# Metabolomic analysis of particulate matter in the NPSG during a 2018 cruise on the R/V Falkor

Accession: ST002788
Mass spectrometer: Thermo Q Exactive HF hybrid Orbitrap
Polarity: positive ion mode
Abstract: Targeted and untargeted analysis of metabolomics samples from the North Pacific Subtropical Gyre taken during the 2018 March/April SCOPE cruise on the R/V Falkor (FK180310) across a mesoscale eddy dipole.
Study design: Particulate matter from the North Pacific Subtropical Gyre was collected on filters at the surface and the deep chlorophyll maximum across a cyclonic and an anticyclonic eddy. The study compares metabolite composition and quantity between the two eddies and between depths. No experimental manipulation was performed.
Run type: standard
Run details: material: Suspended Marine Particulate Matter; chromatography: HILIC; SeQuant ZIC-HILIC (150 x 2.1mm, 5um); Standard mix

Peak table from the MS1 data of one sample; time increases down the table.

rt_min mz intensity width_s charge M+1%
3.45 404.228 5.3e4 8 - -
3.45 153.127 5.2e4 9 - -
3.45 313.143 5.2e4 20 - -
3.45 150.077 5.2e4 22 - -
3.45 175.098 4.3e4 9 - -
3.46 171.102 2.2e5 525 - -
3.46 181.170 2.0e5 484 - -
3.46 322.186 1.9e5 426 - -
3.46 373.093 1.9e5 113 - -
3.46 103.051 1.0e5 43 - -
3.46 150.055 9.2e4 14 - -
3.46 138.103 7.6e4 93 - -
3.46 243.207 6.8e4 113 - -
3.46 154.097 6.8e4 16 - -
3.46 136.076 5.9e4 25 - -
3.46 264.181 5.0e4 30 - -
3.46 167.118 4.8e4 6 - -
3.46 167.143 4.7e4 9 - -
3.46 159.117 4.7e4 12 - -
3.48 95.050 8.3e4 40 - -
3.48 239.164 6.1e4 27 - -
3.48 183.138 5.4e4 29 - -
3.48 225.123 5.3e4 7 - -
3.48 346.186 5.3e4 31 - -
3.48 105.045 5.0e4 5 - -
3.48 112.084 4.7e4 8 - -
3.48 168.044 4.7e4 9 - -
3.51 215.128 1.7e5 255 - -
3.51 434.238 5.3e4 9 - -
3.52 142.123 5.4e4 22 - -
3.52 155.982 4.3e4 8 - -
3.54 101.026 4.9e4 26 - -
3.55 390.212 5.9e4 16 - -
3.55 226.107 5.2e4 20 - -
3.55 125.090 5.1e4 14 - -
3.55 118.123 4.9e4 10 - -
3.57 112.051 1.7e5 32 - -
3.57 221.064 6.0e4 14 - -
3.57 292.139 5.9e4 30 - -
3.57 158.015 5.6e4 31 - -
3.57 149.060 5.5e4 31 - -
3.57 90.055 4.9e4 10 - -
3.57 173.117 4.8e4 13 - -
3.58 436.254 9.3e4 131 - -
3.58 251.985 8.4e4 350 - -
3.58 225.037 6.6e4 14 - -
3.58 239.074 5.9e4 10 - -
3.58 64.016 5.4e4 10 - -
3.60 101.071 2.4e5 4 - -
3.60 380.228 2.0e5 403 - -
3.60 126.103 1.1e5 7 - -
3.60 93.045 7.4e4 28 - -
3.60 154.098 5.6e4 12 - -
3.60 224.128 5.3e4 18 - -
3.60 356.938 4.9e4 8 - -
3.62 72.081 1.9e5 20 - -
3.62 197.154 8.7e4 266 - -
3.62 227.212 7.6e4 214 - -
3.62 299.149 7.3e4 13 - -
3.62 96.056 7.1e4 11 - -
3.62 294.155 6.3e4 153 - -
3.62 218.103 5.9e4 8 - -
3.62 113.096 5.8e4 11 - -
3.62 289.164 5.2e4 6 - -
3.63 95.049 8.0e4 7 - -
3.63 374.217 7.7e4 243 - -
3.63 153.102 6.2e4 20 - -
3.63 88.040 4.9e4 16 - -
3.63 129.066 4.3e4 6 - -
3.65 165.063 6.9e4 17 - -
3.65 96.045 5.5e4 11 - -
3.65 381.231 4.6e4 7 - -
3.65 404.264 4.1e4 7 - -
3.66 396.223 5.8e4 75 - -
3.66 143.070 5.8e4 18 - -
3.66 112.062 5.5e4 5 - -
3.66 271.116 4.5e4 9 - -
3.68 318.166 4.1e4 9 - -
3.69 207.138 5.8e4 8 - -
3.69 164.101 5.6e4 12 - -
3.69 153.127 5.2e4 5 - -
3.69 221.117 4.6e4 24 - -
3.71 194.067 1.6e5 14 - -
3.71 213.112 1.4e5 387 - -
3.71 119.069 5.3e4 16 - -
3.71 335.189 5.1e4 11 - -
3.71 404.228 4.6e4 6 - -
3.71 203.092 4.5e4 10 - -
3.71 90.055 4.3e4 5 - -
3.71 295.190 4.2e4 6 - -
3.72 195.138 1.7e5 433 - -
3.72 285.170 9.2e4 374 - -
3.72 275.149 7.8e4 66 - -
3.72 241.003 7.5e4 60 - -
3.72 332.170 7.2e4 58 - -
3.72 311.185 7.0e4 86 - -
3.72 185.154 5.8e4 16 - -
3.72 273.170 5.8e4 37 - -
3.72 126.078 5.7e4 36 - -
3.72 188.038 5.2e4 10 - -
3.72 330.191 5.1e4 19 - -
3.72 228.159 5.0e4 16 - -
3.72 106.065 4.4e4 14 - -
3.74 153.091 2.6e5 487 - -
3.74 267.086 7.7e4 29 - -
3.74 316.212 5.5e4 15 - -
3.74 112.084 5.3e4 12 - -
3.74 226.144 5.2e4 10 - -
3.74 207.102 5.1e4 6 - -
3.74 193.108 4.6e4 7 - -
3.74 394.207 4.5e4 5 - -
3.75 211.097 7.6e4 149 - -
3.75 172.060 6.0e4 15 - -
3.75 259.117 5.7e4 16 - -
3.75 197.081 5.1e4 15 - -
3.77 181.127 1.7e5 17 - -
3.77 418.243 7.4e4 89 - -
3.77 95.049 6.9e4 4 - -
3.77 191.107 5.4e4 7 - -
3.77 164.107 3.9e4 10 - -
3.78 290.160 2.3e5 440 - -
3.78 125.043 1.5e5 20 - -
3.78 225.112 1.5e5 247 - -
3.78 283.154 1.0e5 248 - -
3.78 269.175 8.0e4 252 - -
3.78 178.123 7.2e4 47 - -
3.78 149.132 6.8e4 11 - -
3.78 313.143 6.6e4 40 - -
3.78 183.138 6.5e4 37 - -
3.78 108.081 5.6e4 7 - -
3.78 450.270 5.5e4 134 - -
3.78 253.179 4.7e4 15 - -
3.78 398.994 4.6e4 7 - -
3.80 251.991 2.6e5 378 - -
3.80 189.123 1.1e5 27 - -
3.80 310.186 8.8e4 154 - -
3.80 313.164 7.1e4 128 - -
3.80 107.049 6.6e4 13 - -
3.80 297.170 6.4e4 24 - -
3.80 463.161 6.2e4 10 - -
3.80 434.238 6.2e4 35 - -
3.80 340.197 5.8e4 10 - -
3.80 356.937 5.3e4 17 - -
3.80 420.223 5.2e4 10 - -
3.81 292.014 2.7e5 287 - -
3.81 171.065 1.3e5 61 - -
3.81 257.138 1.2e5 97 - -
3.81 408.223 9.7e4 347 - -
3.81 390.249 7.2e4 27 - -
3.81 341.196 7.1e4 303 - -
3.81 285.097 6.9e4 16 - -
3.81 148.087 6.6e4 6 - -
3.81 199.180 6.3e4 39 - -
3.81 175.112 5.6e4 38 - -
3.81 183.160 4.8e4 7 - -
3.81 159.117 4.1e4 21 - -
3.83 231.243 1.5e5 10 - -
3.83 233.070 1.5e5 16 - -
3.83 239.128 1.3e5 99 - -
3.83 310.310 9.7e4 75 - -
3.83 261.133 8.5e4 46 - -
3.83 165.062 7.7e4 41 - -
3.83 278.212 7.2e4 115 - -
3.83 277.199 6.9e4 296 - -
3.83 231.894 6.3e4 19 - -
3.83 360.238 6.1e4 11 - -
3.83 327.180 5.8e4 96 - -
3.83 196.097 5.6e4 37 - -
3.83 262.129 5.4e4 7 - -
3.83 179.143 5.2e4 94 - -
3.83 183.113 4.5e4 23 - -
3.84 276.144 1.6e5 446 - -
3.84 95.050 8.3e4 23 - -
3.84 251.128 7.4e4 162 - -
3.84 272.149 6.6e4 51 - -
3.84 223.097 6.6e4 39 - -
3.84 376.196 6.2e4 84 - -
3.84 207.124 6.0e4 6 - -
3.84 237.987 5.8e4 126 - -
3.84 154.123 5.8e4 56 - -
3.84 232.417 5.7e4 11 - -
3.84 396.223 5.5e4 10 - -
3.84 96.045 5.1e4 14 - -
3.84 237.112 4.9e4 6 - -
3.84 221.096 4.6e4 6 - -
3.84 168.044 4.5e4 7 - -
3.84 101.079 4.4e4 14 - -
3.86 144.102 1.8e5 35 - -
3.86 313.044 9.2e4 200 - -
3.86 237.148 9.0e4 390 - -
3.86 579.137 8.3e4 22 - -
3.86 203.103 8.0e4 21 - -
3.86 227.018 6.8e4 12 - -
3.86 218.102 5.6e4 6 - -
3.86 251.164 5.5e4 7 - -
3.87 181.122 2.0e5 389 - -
3.87 283.283 1.4e5 99 - -
3.87 320.170 1.1e5 40 - -
3.87 266.223 1.1e5 129 - -
3.87 274.093 1.0e5 24 - -
3.87 266.160 8.0e4 176 - -
3.87 227.317 6.9e4 8 - -
3.87 216.123 6.9e4 61 - -
3.87 292.139 6.3e4 29 - -
3.87 259.008 6.2e4 42 - -
3.87 64.016 6.1e4 57 - -
3.87 220.118 5.6e4 15 - -
3.87 260.185 5.4e4 17 - -
3.87 181.108 5.0e4 11 - -
3.89 207.138 6.0e4 8 - -
3.90 87.056 7.1e4 18 - -
3.90 112.087 5.5e4 11 - -
3.92 518.085 1.7e5 17 - -
3.92 394.244 1.0e5 120 - -
3.92 169.050 8.9e4 95 - -
3.92 167.154 7.4e4 40 - -
3.92 404.228 6.3e4 8 - -
3.92 422.274 6.0e4 25 - -
3.92 232.341 5.9e4 6 - -
3.92 281.175 5.1e4 8 - -
3.92 563.142 4.6e4 11 - -
3.92 357.191 4.5e4 8 - -
3.93 269.101 1.8e5 20 - -
3.93 213.149 1.2e5 242 - -
3.93 209.117 1.2e5 361 - -
3.93 215.164 9.8e4 249 - -
3.93 390.212 7.8e4 172 - -
3.93 222.149 6.7e4 218 - -
3.93 264.181 6.5e4 10 - -
3.93 284.295 6.3e4 218 - -
3.93 299.185 5.8e4 9 - -
3.93 354.212 5.1e4 6 - -
3.93 168.113 5.0e4 8 - -
3.93 344.207 4.1e4 5 - -
3.95 141.047 7.6e4 15 - -
3.95 108.081 6.6e4 16 - -
3.95 315.301 5.6e4 31 - -
3.95 224.128 5.0e4 16 - -
3.97 115.087 9.6e4 15 - -
3.97 247.167 7.6e4 132 - -
3.97 239.164 6.7e4 137 - -
3.97 225.149 6.6e4 16 - -
3.97 196.133 6.5e4 47 - -
3.97 311.185 6.1e4 10 - -
3.97 335.189 5.8e4 7 - -
3.97 170.081 5.3e4 8 - -
3.98 94.546 2.7e5 21 - -
3.98 301.165 1.0e5 149 - -
3.98 424.254 7.5e4 92 - -
3.98 463.161 6.5e4 25 - -
3.98 198.149 6.0e4 49 - -
4.00 299.149 6.6e4 161 - -
4.00 251.128 6.5e4 151 - -
4.00 83.050 5.7e4 33 - -
4.01 149.133 5.3e4 10 - -
4.01 456.884 4.9e4 18 - -
4.01 193.134 4.7e4 8 - -
4.03 193.122 1.6e5 438 - -
4.03 288.180 1.4e5 250 - -
4.03 192.102 5.4e4 10 - -
4.03 216.086 4.7e4 8 - -
4.03 295.190 4.6e4 6 - -
4.04 152.107 8.6e4 430 - -
4.04 310.186 6.9e4 17 - -
4.04 183.113 5.2e4 15 - -
4.04 275.091 5.2e4 60 - -
4.04 214.144 5.1e4 51 - -
4.04 221.117 4.8e4 11 - -
4.06 274.274 8.0e4 403 - -
4.06 227.317 5.9e4 6 - -
4.07 202.108 7.8e4 36 - -
4.07 227.314 5.9e4 11 - -
4.07 167.143 5.4e4 30 - -
4.07 101.026 5.1e4 24 - -
4.07 286.165 5.0e4 7 - -
4.07 112.084 4.8e4 39 - -
4.07 143.070 4.7e4 14 - -
4.09 276.108 5.7e4 26 - -
4.09 329.158 5.5e4 17 - -
4.09 158.027 5.5e4 57 - -
4.09 226.107 5.1e4 27 - -
4.09 187.004 4.7e4 18 - -
4.10 318.166 9.6e4 25 - -
4.10 118.123 6.1e4 27 - -
4.10 220.118 5.4e4 13 - -
4.10 318.155 4.9e4 19 - -
4.10 167.118 4.4e4 43 - -
4.12 229.144 1.4e5 393 - -
4.12 85.077 8.4e4 7 - -
4.12 297.170 6.6e4 163 - -
4.12 196.097 5.2e4 53 - -
4.12 128.107 4.7e4 13 - -
4.12 148.097 4.7e4 4 - -
4.12 102.067 4.4e4 8 - -
4.13 188.038 9.8e4 16 - -
4.15 410.239 8.2e4 273 - -
4.15 337.205 7.4e4 169 - -
4.15 150.102 7.2e4 5 - -
4.15 151.148 6.8e4 260 - -
4.15 259.155 4.4e4 9 - -
4.15 139.097 4.2e4 12 - -
4.16 160.062 1.3e5 17 - -
4.16 84.064 1.0e5 148 - -
4.16 177.088 9.4e4 15 - -
4.16 120.102 7.9e4 24 - -
4.16 136.179 7.1e4 14 - -
4.16 390.248 6.2e4 5 - -
4.16 166.083 6.0e4 19 - -
4.16 105.045 5.9e4 91 - -
4.16 360.238 5.9e4 26 - -
4.16 134.071 5.4e4 8 - -
4.16 224.128 5.3e4 13 - -
4.16 115.123 4.9e4 6 - -
4.18 135.653 1.1e5 23 - -
4.18 136.472 1.1e5 23 - -
4.18 142.123 5.7e4 23 - -
4.19 139.053 1.3e5 9 - -
4.19 91.030 1.2e5 315 - -
4.19 95.049 7.5e4 11 - -
4.19 149.060 4.9e4 10 - -
4.19 175.098 4.6e4 16 - -
4.21 239.010 1.5e5 17 - -
4.21 151.123 1.0e5 389 - -
4.21 418.243 6.8e4 75 - -
4.21 126.103 5.8e4 18 - -
4.21 73.077 5.8e4 10 - -
4.21 170.081 5.3e4 6 - -
4.21 299.185 5.1e4 7 - -
4.21 127.112 5.1e4 15 - -
4.21 120.032 5.0e4 14 - -
4.21 191.093 4.8e4 13 - -
4.21 155.982 4.8e4 20 - -
4.21 153.066 4.6e4 13 - -
4.22 123.100 2.7e5 449 - -
4.22 259.100 9.6e4 28 - -
4.22 488.991 9.4e4 17 - -
4.22 197.081 8.1e4 50 - -
4.22 397.973 5.8e4 27 - -
4.22 227.317 5.1e4 8 - -
4.22 125.090 5.0e4 22 - -
4.22 312.112 4.8e4 7 - -
4.24 431.100 2.6e5 18 - -
4.24 139.053 1.3e5 9 - -
4.24 109.051 8.6e4 19 - -
4.24 227.212 7.7e4 158 - -
4.24 325.201 6.3e4 21 - -
4.24 253.180 5.7e4 9 - -
4.24 241.009 5.2e4 8 - -
4.24 183.161 4.8e4 12 - -
4.27 292.139 6.8e4 114 - -
4.27 449.089 6.3e4 14 - -
4.27 258.095 6.2e4 8 - -
4.28 444.095 9.9e4 18 - -
4.28 135.067 6.5e4 111 - -
4.28 448.098 6.2e4 12 - -
4.28 286.165 5.4e4 35 - -
4.28 458.883 4.2e4 8 - -
4.30 438.270 6.7e4 29 - -
4.30 304.212 5.6e4 73 - -
4.30 84.081 5.5e4 26 - -
4.30 251.164 4.6e4 19 - -
4.30 357.191 4.6e4 18 - -
4.30 318.155 4.3e4 4 - -
4.30 181.108 4.0e4 10 - -
4.31 227.314 5.5e4 9 - -
4.31 122.547 5.1e4 4 - -
4.31 362.181 4.4e4 5 - -
4.31 221.117 4.4e4 15 - -
4.33 154.098 6.4e4 33 - -
4.33 432.259 5.3e4 6 - -
4.33 198.080 5.3e4 6 - -
4.33 397.973 4.9e4 13 - -
4.33 290.269 4.6e4 5 - -
4.33 258.170 4.5e4 8 - -
4.34 150.103 4.9e4 28 - -
4.34 101.080 4.5e4 6 - -
4.34 106.066 4.3e4 27 - -
4.36 98.069 6.6e4 84 - -
4.36 70.066 6.3e4 35 - -
4.36 226.107 4.7e4 27 - -
4.37 87.092 5.4e4 16 - -
4.37 216.124 4.9e4 19 - -
4.37 165.102 4.5e4 12 - -
4.37 325.201 4.3e4 6 - -
4.39 129.066 5.7e4 71 - -
4.39 312.910 5.2e4 66 - -
4.39 234.077 4.6e4 9 - -
4.39 225.123 4.4e4 15 - -
4.39 207.138 4.4e4 13 - -
4.40 150.091 9.4e4 239 - -
4.40 136.112 8.5e4 384 - -
4.40 314.092 7.3e4 23 - -
4.40 219.135 6.3e4 30 - -
4.40 192.889 5.3e4 25 - -
4.40 224.128 4.5e4 17 - -
4.40 318.155 4.4e4 6 - -
4.40 102.067 4.0e4 20 - -
4.42 143.070 6.0e4 34 - -
4.42 126.078 5.6e4 42 - -
4.42 271.190 3.9e4 6 - -
